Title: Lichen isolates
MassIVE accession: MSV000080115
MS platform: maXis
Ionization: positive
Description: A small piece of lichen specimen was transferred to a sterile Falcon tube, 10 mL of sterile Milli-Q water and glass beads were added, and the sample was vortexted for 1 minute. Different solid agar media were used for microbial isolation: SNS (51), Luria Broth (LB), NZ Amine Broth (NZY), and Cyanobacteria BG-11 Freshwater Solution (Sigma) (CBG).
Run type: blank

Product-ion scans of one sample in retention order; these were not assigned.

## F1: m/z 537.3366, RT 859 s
127.0284 / 5% | 158.9642 / 7% | 185.1109 / 5% | 186.0952 / 6% | 212.1358 / 6% | 215.0837 / 5% | 229.0655 / 5% | 238.9510 / 5% | 241.2207 / 4% | 280.8678 / 5% | 335.1783 / 4% | 346.7732 / 4% | 380.4509 / 4% | 405.1132 / 4% | 468.1029 / 5% | 477.3330 / 6% | 489.3485 / 5% | 497.7585 / 6% | 510.2785 / 6% | 524.4708 / 4% | 527.6298 / 5% | 537.3365 / 100%

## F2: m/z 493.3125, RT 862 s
149.1070 / 7% | 168.9897 / 6% | 174.0802 / 7% | 215.0945 / 7% | 220.9366 / 8% | 243.1258 / 10% | 262.0996 / 8% | 295.6783 / 7% | 301.1484 / 8% | 307.0173 / 8% | 348.7891 / 6% | 367.9160 / 6% | 422.2076 / 8% | 425.0341 / 11% | 445.1891 / 7% | 457.3019 / 6% | 469.2883 / 7% | 476.4729 / 11% | 479.2444 / 7% | 491.2308 / 8% | 491.3853 / 7% | 493.3111 / 100%

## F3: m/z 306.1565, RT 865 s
150.0271 / 47% | 184.8838 / 59% | 196.9747 / 67% | 252.9239 / 49% | 262.8541 / 51% | 264.9201 / 48% | 266.8707 / 53% | 269.7036 / 52% | 271.9801 / 44% | 277.1314 / 59% | 289.1810 / 48% | 303.8936 / 65% | 303.9387 / 62% | 304.2965 / 67% | 306.1579 / 100%

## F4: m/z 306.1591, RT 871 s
121.0269 / 30% | 149.0268 / 27% | 200.8712 / 29% | 245.9116 / 34% | 248.2235 / 34% | 260.2086 / 32% | 262.8491 / 31% | 264.0756 / 36% | 267.0205 / 29% | 275.0845 / 37% | 296.9599 / 29% | 298.8562 / 37% | 306.1632 / 100%

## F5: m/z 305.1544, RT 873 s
97.9501 / 8% | 149.0212 / 9% | 164.8751 / 9% | 192.9975 / 7% | 197.1030 / 10% | 215.0826 / 10% | 217.0280 / 7% | 239.9211 / 8% | 245.8923 / 12% | 279.2956 / 8% | 281.8694 / 9% | 305.1571 / 100%

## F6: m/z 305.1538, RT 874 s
51.0742 / 4% | 71.9012 / 4% | 79.0916 / 4% | 149.0247 / 6% | 208.9819 / 4% | 217.1628 / 4% | 236.7683 / 4% | 268.9095 / 5% | 277.0481 / 4% | 282.8759 / 4% | 300.1402 / 5% | 303.1476 / 4% | 303.1822 / 5% | 303.2169 / 4% | 305.1560 / 100%

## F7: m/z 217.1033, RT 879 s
58.0544 / 4% | 146.8387 / 7% | 167.9411 / 4% | 188.1295 / 5% | 190.9353 / 6% | 215.0845 / 5% | 217.1035 / 100%

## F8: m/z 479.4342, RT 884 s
221.1317 / 6% | 223.0330 / 4% | 227.1358 / 5% | 227.1568 / 4% | 228.0816 / 4% | 284.8445 / 4% | 320.8577 / 5% | 321.3265 / 16% | 321.9782 / 4% | 365.9599 / 5% | 366.9277 / 5% | 376.7063 / 4% | 412.1178 / 6% | 421.3582 / 4% | 422.3659 / 5% | 424.3611 / 5% | 461.4303 / 27% | 462.4290 / 17% | 463.4258 / 5% | 477.2621 / 6% | 477.4199 / 5% | 479.4367 / 100%

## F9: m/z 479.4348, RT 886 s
126.1263 / 10% | 155.0538 / 9% | 229.0445 / 10% | 260.0445 / 9% | 284.1060 / 9% | 307.1880 / 9% | 321.3246 / 15% | 322.3275 / 16% | 362.9772 / 8% | 375.3362 / 11% | 386.6761 / 9% | 394.8755 / 10% | 421.3582 / 19% | 428.2899 / 10% | 445.2309 / 8% | 455.5115 / 11% | 461.4251 / 47% | 462.4341 / 24% | 464.4341 / 12% | 477.0115 / 9% | 477.4158 / 10% | 479.4374 / 100%

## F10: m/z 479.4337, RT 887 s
73.9117 / 5% | 157.1002 / 6% | 180.1112 / 6% | 195.0102 / 5% | 201.1644 / 5% | 225.1388 / 5% | 226.1440 / 10% | 227.1538 / 6% | 259.8394 / 6% | 321.3260 / 10% | 322.3275 / 7% | 384.1871 / 5% | 421.3609 / 5% | 422.3540 / 6% | 422.4140 / 5% | 426.1548 / 5% | 461.4296 / 29% | 462.4357 / 14% | 464.0984 / 5% | 465.5015 / 5% | 477.3292 / 8% | 479.4384 / 100%

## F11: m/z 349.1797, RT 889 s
149.0193 / 7% | 186.1414 / 8% | 188.9352 / 6% | 195.1297 / 10% | 195.7919 / 6% | 211.0357 / 8% | 221.1850 / 8% | 257.8888 / 8% | 281.9295 / 10% | 286.8736 / 8% | 290.9196 / 7% | 306.1597 / 7% | 308.1969 / 7% | 309.1760 / 7% | 322.6892 / 7% | 323.9071 / 8% | 334.8578 / 6% | 347.2124 / 8% | 347.2997 / 6% | 349.1837 / 100%

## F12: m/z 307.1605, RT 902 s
119.0401 / 6% | 149.0248 / 24% | 150.0297 / 7% | 158.2076 / 5% | 163.9083 / 8% | 209.0804 / 7% | 218.8679 / 5% | 261.9034 / 6% | 269.7661 / 7% | 294.3044 / 5% | 302.7777 / 6% | 305.0817 / 5% | 305.1569 / 100% | 305.2326 / 4% | 307.1590 / 14%

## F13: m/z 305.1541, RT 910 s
101.0592 / 3% | 103.8636 / 3% | 123.1135 / 4% | 149.0247 / 3% | 151.0355 / 3% | 183.9754 / 4% | 197.1478 / 4% | 201.9414 / 3% | 204.8253 / 3% | 224.8893 / 3% | 244.2007 / 3% | 246.8609 / 4% | 249.0642 / 3% | 256.9118 / 3% | 257.1128 / 4% | 264.1981 / 4% | 280.1945 / 4% | 294.8402 / 3% | 297.6939 / 4% | 303.1445 / 5% | 303.1909 / 6% | 305.1576 / 100%

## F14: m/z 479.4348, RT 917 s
101.0632 / 10% | 120.0520 / 9% | 125.1080 / 8% | 126.1106 / 8% | 132.0643 / 8% | 155.1231 / 8% | 173.0786 / 9% | 255.8058 / 8% | 301.1238 / 9% | 319.1344 / 9% | 321.3329 / 16% | 334.1660 / 8% | 376.0265 / 8% | 421.3644 / 14% | 461.4223 / 45% | 462.4306 / 32% | 463.4262 / 11% | 477.2330 / 16% | 477.3704 / 10% | 477.4052 / 9% | 477.4341 / 10% | 479.4378 / 100%

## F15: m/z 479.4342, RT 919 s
125.1079 / 13% | 132.9857 / 5% | 155.0069 / 5% | 171.0191 / 5% | 225.1456 / 27% | 226.9468 / 5% | 243.1508 / 7% | 279.8684 / 5% | 367.2141 / 5% | 377.2053 / 6% | 421.3610 / 15% | 422.3530 / 6% | 428.3563 / 5% | 459.3603 / 5% | 461.4277 / 47% | 462.0302 / 5% | 462.4270 / 29% | 463.4232 / 5% | 472.2813 / 5% | 477.4221 / 8% | 477.5469 / 7% | 479.4384 / 100%

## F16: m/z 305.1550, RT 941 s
50.0215 / 5% | 106.9574 / 6% | 149.0245 / 10% | 153.1417 / 5% | 181.1976 / 5% | 183.0374 / 5% | 199.0053 / 5% | 205.0620 / 5% | 249.1431 / 6% | 251.0694 / 5% | 255.0556 / 6% | 257.0430 / 5% | 264.8685 / 5% | 273.1238 / 8% | 284.0740 / 7% | 287.9370 / 7% | 299.0253 / 4% | 302.8123 / 6% | 302.9335 / 7% | 305.1574 / 100%

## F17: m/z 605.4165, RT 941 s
173.0789 / 7% | 183.8111 / 8% | 226.9532 / 9% | 401.9274 / 7% | 419.7169 / 7% | 468.7715 / 7% | 481.8539 / 8% | 502.0181 / 11% | 588.5544 / 6% | 591.4890 / 8% | 603.2465 / 8% | 603.3295 / 7% | 605.4235 / 100%

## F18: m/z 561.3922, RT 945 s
174.0779 / 8% | 194.9965 / 8% | 226.9531 / 7% | 232.1305 / 7% | 275.2163 / 6% | 283.1845 / 6% | 290.2041 / 7% | 305.2518 / 7% | 391.3518 / 6% | 401.9312 / 6% | 404.9289 / 6% | 410.7093 / 7% | 417.8472 / 6% | 425.1368 / 6% | 427.1789 / 6% | 524.1024 / 6% | 540.8563 / 10% | 543.5721 / 6% | 552.8035 / 7% | 558.2734 / 7% | 558.3345 / 9% | 561.3972 / 100%

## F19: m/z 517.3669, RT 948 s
173.0787 / 8% | 191.0146 / 8% | 226.9528 / 8% | 229.1198 / 6% | 247.0892 / 7% | 256.9724 / 6% | 305.1680 / 6% | 305.2341 / 6% | 318.3634 / 7% | 325.2578 / 6% | 339.7707 / 6% | 340.1523 / 7% | 348.0903 / 7% | 391.2293 / 7% | 391.7728 / 8% | 400.3363 / 6% | 435.7569 / 10% | 442.1619 / 6% | 456.1106 / 6% | 459.9954 / 6% | 515.3616 / 7% | 517.3700 / 100%

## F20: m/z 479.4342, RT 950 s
97.0442 / 6% | 125.1083 / 12% | 177.1346 / 6% | 185.0812 / 7% | 225.1424 / 17% | 227.1567 / 7% | 244.9414 / 8% | 253.2276 / 9% | 346.2842 / 7% | 349.2647 / 6% | 362.7344 / 6% | 371.9428 / 6% | 421.3515 / 12% | 422.3649 / 13% | 423.3721 / 8% | 432.2200 / 6% | 454.2167 / 6% | 461.4274 / 36% | 462.4231 / 19% | 463.4447 / 12% | 469.8270 / 6% | 479.4384 / 100%

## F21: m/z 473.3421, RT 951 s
169.0438 / 6% | 184.8929 / 9% | 185.8863 / 6% | 211.2295 / 6% | 213.9571 / 7% | 252.8857 / 6% | 327.0658 / 7% | 331.0517 / 6% | 337.1380 / 7% | 343.2759 / 7% | 368.2670 / 7% | 409.7780 / 7% | 432.9776 / 6% | 442.8694 / 5% | 447.8299 / 6% | 452.3438 / 7% | 473.3429 / 100%

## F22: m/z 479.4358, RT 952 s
99.0643 / 5% | 117.9634 / 6% | 124.9222 / 5% | 158.9658 / 4% | 169.0853 / 5% | 195.0213 / 6% | 220.8477 / 5% | 225.1402 / 6% | 263.0960 / 4% | 323.3189 / 5% | 370.2445 / 5% | 374.6733 / 5% | 382.0445 / 4% | 417.0091 / 4% | 421.3603 / 8% | 459.3725 / 4% | 461.4283 / 37% | 462.4329 / 16% | 463.4289 / 11% | 476.8029 / 5% | 477.4299 / 5% | 479.4404 / 100%

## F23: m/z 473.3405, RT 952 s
129.9889 / 7% | 167.1112 / 5% | 190.9019 / 4% | 201.0204 / 5% | 215.1381 / 5% | 226.9529 / 6% | 237.0099 / 5% | 264.9491 / 7% | 295.1444 / 5% | 295.2539 / 5% | 316.3425 / 4% | 330.7115 / 5% | 338.1365 / 5% | 360.0557 / 5% | 363.7436 / 5% | 384.3236 / 8% | 411.7502 / 5% | 431.1682 / 5% | 463.2155 / 5% | 473.3450 / 100%

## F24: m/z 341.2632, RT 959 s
136.9907 / 8% | 159.9295 / 5% | 163.0709 / 6% | 182.8139 / 6% | 184.1133 / 7% | 203.0645 / 7% | 207.8072 / 7% | 211.1516 / 5% | 221.1438 / 6% | 235.1942 / 6% | 238.2350 / 7% | 255.2495 / 6% | 283.0573 / 7% | 305.0849 / 6% | 307.0313 / 7% | 317.2071 / 6% | 322.3358 / 5% | 327.1851 / 7% | 336.9338 / 7% | 338.3467 / 11% | 339.3389 / 6% | 341.2665 / 100%

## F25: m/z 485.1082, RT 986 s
133.0866 / 5% | 166.9288 / 6% | 226.9441 / 5% | 236.2056 / 4% | 283.2716 / 4% | 303.9319 / 4% | 313.2732 / 6% | 315.1544 / 5% | 335.2152 / 4% | 375.7763 / 4% | 382.0059 / 7% | 391.1629 / 4% | 414.7528 / 6% | 428.4180 / 5% | 428.8507 / 5% | 449.2637 / 4% | 467.2900 / 5% | 481.4518 / 5% | 482.1989 / 4% | 482.3432 / 4% | 482.8110 / 5% | 485.1125 / 100%

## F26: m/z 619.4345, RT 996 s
133.0842 / 8% | 173.0761 / 11% | 211.1457 / 10% | 232.9104 / 10% | 296.9389 / 8% | 297.0350 / 10% | 378.7759 / 8% | 378.9193 / 9% | 518.4537 / 9% | 524.1613 / 10% | 529.3231 / 10% | 534.6758 / 9% | 540.0139 / 8% | 542.8110 / 10% | 599.5948 / 9% | 604.6104 / 13% | 616.4471 / 7% | 616.4896 / 8% | 616.5513 / 12% | 619.4362 / 100%

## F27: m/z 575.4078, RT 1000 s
93.8920 / 6% | 158.9624 / 9% | 216.9184 / 6% | 232.9713 / 5% | 240.1744 / 5% | 265.1799 / 5% | 265.9547 / 5% | 306.9059 / 5% | 311.0060 / 5% | 323.2620 / 6% | 324.7847 / 5% | 360.1015 / 5% | 396.8322 / 5% | 453.9332 / 6% | 476.8817 / 5% | 523.8520 / 5% | 537.9904 / 5% | 541.7826 / 5% | 573.3044 / 5% | 573.4451 / 6% | 573.4924 / 6% | 575.4148 / 100%

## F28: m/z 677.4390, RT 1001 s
173.1129 / 5% | 217.0312 / 6% | 226.9560 / 11% | 321.3181 / 8% | 337.1383 / 6% | 337.9318 / 7% | 364.8379 / 6% | 375.4175 / 7% | 394.3025 / 7% | 403.1731 / 7% | 421.3697 / 6% | 475.8433 / 7% | 496.3436 / 6% | 537.4965 / 6% | 553.4120 / 7% | 561.3248 / 6% | 636.4283 / 9% | 644.0123 / 6% | 652.3478 / 7% | 675.4782 / 8% | 675.7190 / 7% | 677.4432 / 100%

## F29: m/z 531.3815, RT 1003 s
107.0870 / 5% | 133.0888 / 6% | 140.1488 / 5% | 146.9951 / 6% | 150.9524 / 5% | 172.0564 / 6% | 226.9486 / 11% | 243.9395 / 5% | 274.7673 / 5% | 295.1684 / 5% | 297.0967 / 5% | 299.1586 / 5% | 347.1887 / 5% | 429.8442 / 7% | 435.1382 / 6% | 498.8784 / 5% | 499.9281 / 5% | 502.7401 / 5% | 515.3584 / 5% | 518.1137 / 5% | 529.3596 / 11% | 531.3875 / 100%

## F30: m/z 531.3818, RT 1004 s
123.0605 / 4% | 141.1613 / 5% | 219.8963 / 4% | 226.9498 / 5% | 237.0932 / 4% | 241.0878 / 5% | 253.0123 / 4% | 292.9123 / 5% | 303.1408 / 4% | 308.8856 / 6% | 395.7657 / 5% | 419.3003 / 4% | 423.0992 / 4% | 485.8326 / 4% | 488.4112 / 5% | 496.3253 / 5% | 516.2803 / 5% | 519.1601 / 5% | 521.8441 / 7% | 528.4073 / 4% | 529.1854 / 5% | 531.3862 / 100%

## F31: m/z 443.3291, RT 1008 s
88.9802 / 9% | 129.0512 / 10% | 224.0240 / 7% | 244.2038 / 8% | 328.2297 / 9% | 332.8288 / 7% | 350.9146 / 8% | 361.1329 / 8% | 363.3262 / 9% | 376.9962 / 7% | 405.0854 / 7% | 439.9579 / 4% | 440.3727 / 7% | 441.2967 / 32% | 441.3631 / 9% | 441.4008 / 9% | 441.6517 / 7% | 443.3347 / 100%

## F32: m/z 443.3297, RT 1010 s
128.9472 / 4% | 134.9670 / 4% | 135.0038 / 4% | 215.0740 / 5% | 227.1269 / 5% | 240.8965 / 4% | 269.2723 / 4% | 306.8948 / 5% | 310.8759 / 5% | 337.8695 / 4% | 369.2457 / 4% | 385.2256 / 4% | 407.2997 / 4% | 409.3549 / 4% | 422.3588 / 5% | 423.2646 / 6% | 430.3149 / 4% | 438.9914 / 4% | 440.3620 / 5% | 441.2891 / 4% | 441.7773 / 5% | 443.3340 / 100%

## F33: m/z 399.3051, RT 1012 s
88.0943 / 7% | 216.9165 / 6% | 262.8634 / 6% | 285.1030 / 8% | 296.2907 / 5% | 323.8520 / 6% | 329.2614 / 7% | 353.1586 / 6% | 354.2253 / 6% | 355.0687 / 8% | 363.2727 / 7% | 368.7329 / 5% | 379.3180 / 7% | 380.3188 / 6% | 388.1801 / 7% | 397.2573 / 4% | 397.3211 / 8% | 399.3083 / 100%

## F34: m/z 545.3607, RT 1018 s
198.9713 / 11% | 245.1128 / 6% | 251.1510 / 6% | 273.0707 / 7% | 279.1926 / 6% | 287.9906 / 8% | 296.8016 / 6% | 352.1721 / 6% | 418.2333 / 6% | 432.8327 / 6% | 438.1950 / 8% | 471.3339 / 6% | 482.1066 / 6% | 498.8472 / 6% | 511.3043 / 9% | 523.8695 / 6% | 542.2684 / 6% | 542.3564 / 6% | 543.1540 / 7% | 543.3763 / 7% | 543.4207 / 8% | 545.3649 / 100%

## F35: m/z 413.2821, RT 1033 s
121.1011 / 11% | 127.0960 / 8% | 133.0727 / 14% | 181.0981 / 11% | 203.1736 / 8% | 281.9730 / 8% | 302.1160 / 13% | 329.1388 / 12% | 343.0732 / 9% | 371.1678 / 11% | 372.1693 / 8% | 373.2644 / 8% | 396.2252 / 8% | 396.3203 / 8% | 411.2777 / 8% | 411.3293 / 7% | 413.2876 / 100%

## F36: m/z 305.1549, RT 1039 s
59.9715 / 4% | 107.9662 / 3% | 114.9905 / 3% | 131.1169 / 3% | 135.9373 / 4% | 154.9076 / 3% | 158.9693 / 3% | 164.9285 / 3% | 189.1350 / 3% | 199.1876 / 4% | 201.9386 / 3% | 226.9708 / 2% | 242.9302 / 2% | 251.7318 / 3% | 255.7710 / 4% | 264.7127 / 3% | 270.8683 / 3% | 275.8240 / 3% | 288.0312 / 3% | 303.1588 / 2% | 303.2102 / 3% | 305.1577 / 100%

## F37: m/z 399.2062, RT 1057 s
137.0579 / 7% | 187.0765 / 6% | 207.0213 / 8% | 226.9475 / 8% | 262.1473 / 6% | 275.9260 / 6% | 282.3303 / 8% | 312.1504 / 6% | 315.1536 / 7% | 331.1925 / 8% | 338.3116 / 8% | 340.6917 / 6% | 355.2147 / 9% | 359.1229 / 8% | 367.0605 / 8% | 369.9949 / 7% | 376.1767 / 6% | 381.2812 / 7% | 392.3043 / 6% | 397.1523 / 6% | 397.3283 / 9% | 399.2077 / 100%

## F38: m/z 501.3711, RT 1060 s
129.9844 / 5% | 153.0036 / 6% | 155.0117 / 6% | 158.9718 / 7% | 171.0997 / 5% | 184.8814 / 5% | 193.1055 / 5% | 200.9584 / 7% | 219.0502 / 6% | 226.9485 / 14% | 227.9525 / 5% | 227.9765 / 7% | 257.1161 / 6% | 294.9395 / 5% | 304.9804 / 6% | 320.8724 / 6% | 325.2077 / 5% | 439.7548 / 5% | 475.2397 / 6% | 499.3450 / 8% | 499.3738 / 17% | 501.3759 / 100%

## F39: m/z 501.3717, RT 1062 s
122.0955 / 5% | 184.8973 / 5% | 186.8892 / 5% | 217.1046 / 5% | 221.1349 / 5% | 226.9508 / 9% | 235.2339 / 6% | 249.1178 / 5% | 294.9307 / 5% | 299.9511 / 6% | 300.9551 / 5% | 334.7853 / 5% | 364.3249 / 5% | 373.1726 / 6% | 373.2341 / 5% | 442.3027 / 6% | 462.4238 / 6% | 481.3819 / 5% | 498.2033 / 5% | 499.3324 / 8% | 499.3664 / 10% | 501.3765 / 100%

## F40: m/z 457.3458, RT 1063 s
134.9762 / 58% | 278.7377 / 54% | 288.9208 / 57% | 290.9033 / 66% | 304.1855 / 80% | 323.6596 / 70% | 388.8560 / 50% | 393.2918 / 50% | 393.9710 / 51% | 398.3551 / 41% | 410.3468 / 62% | 415.2560 / 47% | 428.3979 / 66% | 437.3713 / 72% | 454.3620 / 49% | 455.2818 / 100%

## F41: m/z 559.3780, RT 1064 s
129.9937 / 7% | 158.9645 / 8% | 176.1721 / 11% | 185.1304 / 7% | 226.9523 / 12% | 242.9183 / 7% | 292.0518 / 8% | 334.6546 / 10% | 353.1671 / 6% | 380.9761 / 7% | 381.8351 / 7% | 427.3110 / 6% | 501.4210 / 6% | 503.4955 / 8% | 517.4308 / 6% | 529.7820 / 6% | 530.3135 / 7% | 555.4841 / 7% | 555.8688 / 8% | 556.4696 / 7% | 556.9580 / 8% | 559.3813 / 100%

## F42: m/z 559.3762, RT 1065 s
138.9404 / 7% | 145.1047 / 7% | 226.9459 / 6% | 227.0791 / 6% | 243.0577 / 7% | 292.0822 / 8% | 318.8008 / 7% | 330.8386 / 6% | 334.9384 / 7% | 378.8886 / 7% | 408.9566 / 6% | 417.7944 / 7% | 431.3067 / 5% | 493.2580 / 6% | 511.2915 / 5% | 521.2677 / 6% | 526.3102 / 6% | 544.5146 / 6% | 545.4672 / 6% | 555.8683 / 7% | 557.4225 / 7% | 559.3835 / 100%

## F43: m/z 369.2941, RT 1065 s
163.9948 / 6% | 198.9940 / 6% | 220.1239 / 7% | 245.1006 / 5% | 253.3071 / 8% | 255.1160 / 5% | 258.2345 / 7% | 305.2867 / 5% | 314.2471 / 5% | 328.8935 / 7% | 329.0996 / 6% | 329.1718 / 5% | 334.8218 / 6% | 367.1455 / 5% | 367.2283 / 8% | 369.2981 / 100%

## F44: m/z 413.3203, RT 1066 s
89.0799 / 6% | 106.0537 / 6% | 159.1226 / 9% | 242.7879 / 7% | 243.9926 / 6% | 264.1887 / 7% | 277.9008 / 6% | 289.0695 / 7% | 291.0117 / 7% | 292.9265 / 6% | 298.2852 / 7% | 299.2623 / 7% | 333.9666 / 7% | 352.0793 / 6% | 371.1110 / 7% | 374.2078 / 6% | 384.1291 / 6% | 395.2953 / 7% | 405.3383 / 6% | 406.3848 / 6% | 411.2632 / 6% | 413.3188 / 100%

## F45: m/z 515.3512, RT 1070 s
243.9429 / 5% | 252.8824 / 5% | 296.9902 / 4% | 308.1584 / 5% | 317.9267 / 4% | 363.7738 / 6% | 402.4616 / 5% | 424.2995 / 6% | 444.3198 / 5% | 451.8655 / 6% | 459.3040 / 6% | 478.2554 / 5% | 478.3076 / 5% | 482.0540 / 6% | 498.2471 / 5% | 501.2727 / 5% | 511.7993 / 6% | 512.3263 / 5% | 513.2856 / 13% | 513.3476 / 5% | 513.6252 / 6% | 515.3557 / 100%

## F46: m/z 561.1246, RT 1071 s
235.0199 / 6% | 247.0235 / 7% | 288.9201 / 7% | 291.1538 / 7% | 303.9384 / 7% | 350.1393 / 7% | 362.2266 / 6% | 394.4838 / 7% | 427.2976 / 6% | 438.9868 / 6% | 452.8052 / 6% | 493.1379 / 8% | 494.0974 / 7% | 499.3895 / 7% | 500.4977 / 7% | 514.3962 / 10% | 523.9058 / 6% | 549.9146 / 6% | 559.1303 / 100% | 559.2864 / 7% | 559.3802 / 36% | 561.1317 / 28%

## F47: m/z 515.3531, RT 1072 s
158.9667 / 9% | 184.8836 / 7% | 189.0173 / 8% | 224.8796 / 6% | 231.0701 / 9% | 242.9240 / 7% | 243.9518 / 14% | 298.2332 / 11% | 360.4220 / 8% | 374.0378 / 9% | 387.8001 / 8% | 404.9250 / 8% | 438.9035 / 7% | 471.7963 / 7% | 495.4035 / 7% | 499.3629 / 7% | 503.7490 / 7% | 509.3664 / 9% | 512.3309 / 7% | 513.3398 / 13% | 513.3856 / 7% | 515.3540 / 100%

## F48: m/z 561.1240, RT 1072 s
170.0520 / 7% | 214.9892 / 7% | 239.0002 / 7% | 246.0609 / 7% | 253.0218 / 8% | 257.2787 / 7% | 268.9557 / 7% | 342.9442 / 8% | 412.9626 / 8% | 473.0898 / 7% | 520.3766 / 8% | 521.2806 / 8% | 532.0187 / 8% | 550.8625 / 8% | 553.4395 / 6% | 559.1295 / 100% | 559.2919 / 8% | 559.3801 / 37% | 559.4619 / 11% | 559.5109 / 11% | 559.6032 / 9% | 561.1262 / 41%

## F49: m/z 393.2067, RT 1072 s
149.0169 / 6% | 161.0033 / 5% | 226.7429 / 6% | 271.2090 / 6% | 325.0819 / 6% | 352.9568 / 6% | 355.1064 / 5% | 373.3375 / 6% | 391.1388 / 5% | 391.2332 / 6% | 391.2893 / 8% | 393.2112 / 100%

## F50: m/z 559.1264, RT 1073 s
158.9592 / 8% | 179.0760 / 8% | 194.9768 / 7% | 209.1893 / 7% | 218.9264 / 7% | 248.1008 / 7% | 267.8533 / 7% | 282.3040 / 9% | 286.3480 / 7% | 352.8933 / 7% | 373.0569 / 7% | 430.6533 / 7% | 452.7079 / 8% | 455.3118 / 7% | 477.0636 / 10% | 480.2031 / 7% | 487.4573 / 9% | 545.2201 / 9% | 545.5176 / 8% | 555.8348 / 7% | 555.8723 / 8% | 559.1306 / 100%

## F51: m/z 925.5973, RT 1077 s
189.0475 / 6% | 205.1017 / 8% | 247.9379 / 9% | 362.9508 / 8% | 385.9057 / 11% | 419.3170 / 8% | 441.2712 / 7% | 500.2977 / 7% | 545.9791 / 7% | 593.5135 / 8% | 617.2188 / 8% | 637.4336 / 7% | 729.7525 / 8% | 789.9913 / 17% | 804.7065 / 7% | 921.6605 / 9% | 922.0045 / 100% | 922.1909 / 9% | 923.0250 / 32% | 923.8128 / 13% | 924.0285 / 11% | 925.6082 / 30%

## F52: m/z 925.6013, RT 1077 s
90.9947 / 7% | 225.1094 / 6% | 226.9522 / 19% | 265.9627 / 6% | 362.9276 / 7% | 375.3393 / 6% | 410.7690 / 6% | 441.3166 / 8% | 453.9365 / 9% | 455.2563 / 7% | 473.3147 / 7% | 521.0712 / 8% | 611.4512 / 6% | 677.9723 / 7% | 770.0092 / 6% | 789.9900 / 8% | 791.0013 / 6% | 919.6284 / 7% | 922.0067 / 100% | 923.0142 / 27% | 924.0214 / 10% | 925.6004 / 39%

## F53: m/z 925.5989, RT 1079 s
142.9501 / 6% | 226.9538 / 10% | 255.9398 / 8% | 261.1273 / 6% | 267.0559 / 8% | 282.8863 / 6% | 309.0257 / 6% | 321.1931 / 6% | 342.9259 / 6% | 348.8968 / 6% | 431.9762 / 6% | 453.9498 / 5% | 492.9571 / 6% | 515.5800 / 6% | 591.4980 / 10% | 677.9855 / 5% | 763.1658 / 6% | 921.6544 / 6% | 922.0095 / 100% | 923.0072 / 42% | 924.0070 / 11% | 925.6042 / 32%

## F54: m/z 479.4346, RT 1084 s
116.9602 / 11% | 169.0748 / 11% | 211.0269 / 11% | 229.0624 / 13% | 255.1409 / 9% | 256.2516 / 11% | 321.3346 / 21% | 321.9851 / 12% | 322.3316 / 12% | 371.2099 / 11% | 371.2520 / 10% | 402.4814 / 11% | 421.3577 / 18% | 422.3658 / 13% | 426.2284 / 11% | 431.3348 / 13% | 441.2942 / 100% | 442.3069 / 10% | 461.4283 / 47% | 462.4302 / 39% | 477.3372 / 14% | 479.4388 / 83%

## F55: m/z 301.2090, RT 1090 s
133.0876 / 7% | 159.1151 / 7% | 167.1423 / 8% | 185.0788 / 11% | 239.1637 / 6% | 283.1779 / 9% | 284.1802 / 7% | 284.9760 / 7% | 298.2474 / 6% | 299.1023 / 6% | 299.1642 / 7% | 299.2595 / 7% | 301.2123 / 100%

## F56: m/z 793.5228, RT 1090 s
170.0730 / 9% | 226.9578 / 15% | 337.2372 / 9% | 361.2620 / 10% | 365.3059 / 9% | 374.3026 / 13% | 386.9272 / 9% | 420.0432 / 9% | 441.2984 / 9% | 485.3291 / 10% | 521.2678 / 9% | 524.2957 / 12% | 535.2334 / 9% | 540.4122 / 13% | 587.5264 / 9% | 593.2037 / 9% | 633.9705 / 10% | 776.7026 / 13% | 789.5840 / 11% | 791.5316 / 12% | 791.7120 / 15% | 793.5292 / 100%

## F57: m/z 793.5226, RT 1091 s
136.1188 / 9% | 140.9843 / 9% | 171.1494 / 9% | 226.9544 / 12% | 337.1387 / 9% | 351.8964 / 9% | 373.3037 / 12% | 374.1848 / 9% | 382.3175 / 9% | 423.3662 / 9% | 447.3045 / 9% | 531.1021 / 9% | 535.3257 / 9% | 546.7745 / 10% | 637.2424 / 8% | 651.9165 / 9% | 673.0320 / 9% | 688.6086 / 8% | 791.5291 / 13% | 791.6425 / 11% | 791.6985 / 10% | 793.5279 / 100%

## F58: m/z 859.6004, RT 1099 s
117.0895 / 12% | 158.9616 / 9% | 237.9676 / 8% | 315.1587 / 11% | 330.2087 / 8% | 330.7297 / 11% | 332.9886 / 9% | 406.9102 / 8% | 440.8699 / 10% | 441.2950 / 100% | 442.2278 / 10% | 442.2941 / 29% | 443.2984 / 20% | 444.2992 / 8% | 473.1507 / 8% | 498.9230 / 9% | 591.4973 / 8% | 618.5743 / 8% | 722.8384 / 10% | 788.5504 / 8% | 855.8568 / 8% | 858.0941 / 8%

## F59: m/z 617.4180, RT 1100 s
172.1088 / 24% | 181.9481 / 26% | 200.9557 / 28% | 201.0767 / 27% | 279.0233 / 26% | 308.2567 / 23% | 338.0307 / 22% | 351.3027 / 27% | 356.2329 / 24% | 374.2414 / 23% | 401.2492 / 26% | 415.1055 / 23% | 422.9483 / 31% | 449.1413 / 25% | 557.4601 / 29% | 585.7858 / 24% | 588.5059 / 29% | 614.4412 / 100% | 615.4496 / 77% | 615.5027 / 35% | 615.5687 / 38% | 615.7963 / 27%

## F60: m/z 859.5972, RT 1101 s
147.9161 / 9% | 158.9619 / 8% | 207.1822 / 8% | 216.9257 / 9% | 226.9534 / 8% | 228.9664 / 9% | 263.1576 / 12% | 289.0322 / 10% | 315.1721 / 8% | 386.8253 / 9% | 441.2945 / 100% | 442.3024 / 63% | 443.2818 / 14% | 443.3104 / 19% | 449.1497 / 8% | 473.1164 / 10% | 479.4712 / 8% | 539.3622 / 8% | 637.4680 / 8% | 719.8400 / 8% | 745.9556 / 8% | 857.6283 / 8%

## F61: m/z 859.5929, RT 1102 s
113.0652 / 10% | 244.1576 / 14% | 294.9467 / 15% | 372.9654 / 10% | 378.9431 / 11% | 411.6904 / 12% | 414.2426 / 10% | 435.0808 / 11% | 441.2961 / 100% | 442.2890 / 26% | 443.3132 / 31% | 444.5096 / 11% | 456.2730 / 10% | 457.2684 / 10% | 460.2824 / 10% | 489.3144 / 10% | 504.5947 / 12% | 516.2950 / 10% | 546.4907 / 11% | 637.4484 / 10% | 797.3789 / 10% | 857.5505 / 10%

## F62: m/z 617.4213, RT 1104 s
58.0284 / 7% | 62.8948 / 7% | 154.0417 / 8% | 173.0786 / 6% | 217.1007 / 15% | 269.9616 / 7% | 298.0338 / 8% | 356.2211 / 6% | 432.1620 / 6% | 448.9255 / 8% | 471.0918 / 7% | 493.2483 / 9% | 529.4600 / 8% | 598.3619 / 6% | 600.5575 / 6% | 603.5582 / 8% | 613.5103 / 7% | 614.4415 / 16% | 615.3961 / 18% | 615.4348 / 19% | 615.4720 / 23% | 617.4250 / 100%

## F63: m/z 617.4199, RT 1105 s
111.1200 / 6% | 151.9493 / 7% | 173.0749 / 7% | 264.1786 / 6% | 282.2673 / 7% | 314.9599 / 7% | 329.2545 / 9% | 334.1699 / 8% | 375.2552 / 6% | 385.2294 / 6% | 400.1612 / 6% | 437.2082 / 7% | 488.7106 / 7% | 548.3394 / 7% | 600.5503 / 7% | 602.5761 / 6% | 614.0531 / 6% | 614.4409 / 26% | 615.3486 / 7% | 615.5010 / 12% | 615.5799 / 11% | 617.4227 / 100%
